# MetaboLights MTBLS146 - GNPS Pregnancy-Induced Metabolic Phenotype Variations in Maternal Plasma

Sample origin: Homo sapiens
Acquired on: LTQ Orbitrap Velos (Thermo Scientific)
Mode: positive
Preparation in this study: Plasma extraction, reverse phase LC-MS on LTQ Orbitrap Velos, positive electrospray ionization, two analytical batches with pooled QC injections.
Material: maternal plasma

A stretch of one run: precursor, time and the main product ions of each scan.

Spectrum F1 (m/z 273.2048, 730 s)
high, above 30% of base peak: m/z 143.0748 / 161.0889
mid, 5-30%: m/z 129.0770 / 241.2246
low, below 5%: m/z 111.1214 / 229.2040 / 255.2168 / 263.7555

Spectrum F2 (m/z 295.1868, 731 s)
high, above 30% of base peak: m/z 183.0495 / 232.8639 / 277.2561
mid, 5-30%: m/z 225.2226 / 238.2151 / 251.1238 / 252.3152 / 253.2932 / 254.2700 / 263.1597 / 265.1862 / 267.2443 / 280.2150
low, below 5%: m/z 97.0263 / 211.1447 / 223.1016 / 224.2436 / 233.9657 / 237.1873 / 241.2079 / 245.3056 / 249.2177 / 250.2961 / 266.3192 / 276.2553

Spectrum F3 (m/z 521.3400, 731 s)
high, above 30% of base peak: m/z 502.6547 / 503.4927
low, below 5%: m/z 258.2494 / 504.2297

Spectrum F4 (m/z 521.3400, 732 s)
high, above 30% of base peak: m/z 502.6536 / 503.4904
low, below 5%: m/z 185.1823

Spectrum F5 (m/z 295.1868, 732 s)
high, above 30% of base peak: m/z 183.0125 / 232.8774
mid, 5-30%: m/z 251.1385 / 252.1987 / 263.1473 / 264.1931 / 265.1972
low, below 5%: m/z 161.0259 / 171.2097 / 179.1736 / 193.2396 / 218.9310 / 225.1320 / 233.9060 / 235.1897 / 238.1792 / 249.2711 / 259.2061 / 262.1458 / 267.3039 / 286.3572

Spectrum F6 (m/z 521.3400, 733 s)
high, above 30% of base peak: m/z 502.6838 / 503.5208
low, below 5%: m/z 504.3218

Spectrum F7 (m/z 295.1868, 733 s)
high, above 30% of base peak: m/z 183.0159 / 232.8676
mid, 5-30%: m/z 245.2943 / 251.1284 / 253.2165 / 259.0346 / 263.2447 / 264.3158 / 265.1205 / 267.2604 / 277.2542 / 279.2463
low, below 5%: m/z 141.1068 / 171.1432 / 199.1225 / 203.0420 / 218.9920 / 223.1900 / 233.9109 / 237.2841 / 239.2550 / 249.2498 / 250.2223 / 252.2031 / 254.2685 / 262.2863 / 266.3024 / 286.7689

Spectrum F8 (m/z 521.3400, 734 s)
high, above 30% of base peak: m/z 502.6561 / 503.5867
low, below 5%: m/z 185.1786

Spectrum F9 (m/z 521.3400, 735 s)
high, above 30% of base peak: m/z 502.7237
mid, 5-30%: m/z 503.4619
low, below 5%: m/z 185.2012 / 504.1675

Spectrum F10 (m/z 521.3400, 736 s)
high, above 30% of base peak: m/z 502.6818 / 503.4702
low, below 5%: m/z 185.1481

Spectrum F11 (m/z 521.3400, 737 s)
high, above 30% of base peak: m/z 503.4531
mid, 5-30%: m/z 504.2629
low, below 5%: m/z 258.2950 / 443.4161

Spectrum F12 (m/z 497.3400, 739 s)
high, above 30% of base peak: m/z 478.6629 / 479.5736
low, below 5%: m/z 185.1746

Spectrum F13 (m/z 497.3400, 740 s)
high, above 30% of base peak: m/z 478.6678 / 479.4589
low, below 5%: m/z 185.1307

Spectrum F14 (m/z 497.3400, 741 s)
high, above 30% of base peak: m/z 478.6502
mid, 5-30%: m/z 479.4229
low, below 5%: m/z 185.0906

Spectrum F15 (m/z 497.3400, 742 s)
high, above 30% of base peak: m/z 478.6935
mid, 5-30%: m/z 479.4024
low, below 5%: m/z 185.1151

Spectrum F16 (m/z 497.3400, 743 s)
high, above 30% of base peak: m/z 478.6779
mid, 5-30%: m/z 479.4044
low, below 5%: m/z 185.1092

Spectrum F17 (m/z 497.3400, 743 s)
high, above 30% of base peak: m/z 184.1617 / 479.4273
mid, 5-30%: m/z 185.1029

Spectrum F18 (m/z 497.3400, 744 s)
high, above 30% of base peak: m/z 478.6728
mid, 5-30%: m/z 479.4424
low, below 5%: m/z 185.1341

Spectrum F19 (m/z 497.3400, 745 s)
high, above 30% of base peak: m/z 184.0859 / 478.4248 / 479.3537
low, below 5%: m/z 185.0663 / 480.0424

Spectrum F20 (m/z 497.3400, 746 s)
high, above 30% of base peak: m/z 478.6579
mid, 5-30%: m/z 479.4259
low, below 5%: m/z 185.0776

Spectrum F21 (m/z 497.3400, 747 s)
high, above 30% of base peak: m/z 184.2237 / 479.4220
mid, 5-30%: m/z 185.0677

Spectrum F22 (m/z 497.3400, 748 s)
high, above 30% of base peak: m/z 184.0989 / 479.3589
mid, 5-30%: m/z 185.0648
low, below 5%: m/z 479.9866

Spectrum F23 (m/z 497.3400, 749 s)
high, above 30% of base peak: m/z 478.6805 / 479.4338
low, below 5%: m/z 185.1422

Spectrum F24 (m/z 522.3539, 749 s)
high, above 30% of base peak: m/z 504.2313 / 504.8484

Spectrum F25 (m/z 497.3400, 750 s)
high, above 30% of base peak: m/z 479.3995
mid, 5-30%: m/z 185.1141
low, below 5%: m/z 258.2091 / 480.2035

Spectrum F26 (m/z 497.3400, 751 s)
high, above 30% of base peak: m/z 184.0954 / 478.6697
mid, 5-30%: m/z 479.4012
low, below 5%: m/z 185.0756

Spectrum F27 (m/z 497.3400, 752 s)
high, above 30% of base peak: m/z 478.6648
mid, 5-30%: m/z 479.4280
low, below 5%: m/z 185.0983

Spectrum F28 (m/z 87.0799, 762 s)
high, above 30% of base peak: m/z 55.0819
mid, 5-30%: m/z 57.0778 / 69.1303

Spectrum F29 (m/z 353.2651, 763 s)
high, above 30% of base peak: m/z 293.1005 / 308.2328 / 309.2478 / 320.3860 / 321.3911 / 323.1638 / 325.2093 / 335.3972
mid, 5-30%: m/z 175.1216 / 177.2182 / 211.2154 / 235.2718 / 245.2461 / 251.2781 / 283.1482 / 291.1039 / 292.1603 / 293.8437 / 294.7531 / 296.3459 / 297.0409 / 306.7354 / 307.3708 / 310.2449 / 311.2339 / 322.3732 / 326.3683 / 334.3911

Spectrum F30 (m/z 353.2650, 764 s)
high, above 30% of base peak: m/z 293.0681 / 308.7567 / 310.3386 / 311.3342 / 321.3080 / 323.0771 / 325.0699 / 335.4043
mid, 5-30%: m/z 129.1407 / 173.1866 / 175.1811 / 184.2390 / 189.2277 / 200.1889 / 216.2517 / 217.2486 / 227.7369 / 237.2809 / 255.2899 / 266.2219 / 275.2290 / 294.2570 / 295.3483 / 306.3492 / 322.1846 / 334.4162 / 337.6526 / 341.2047
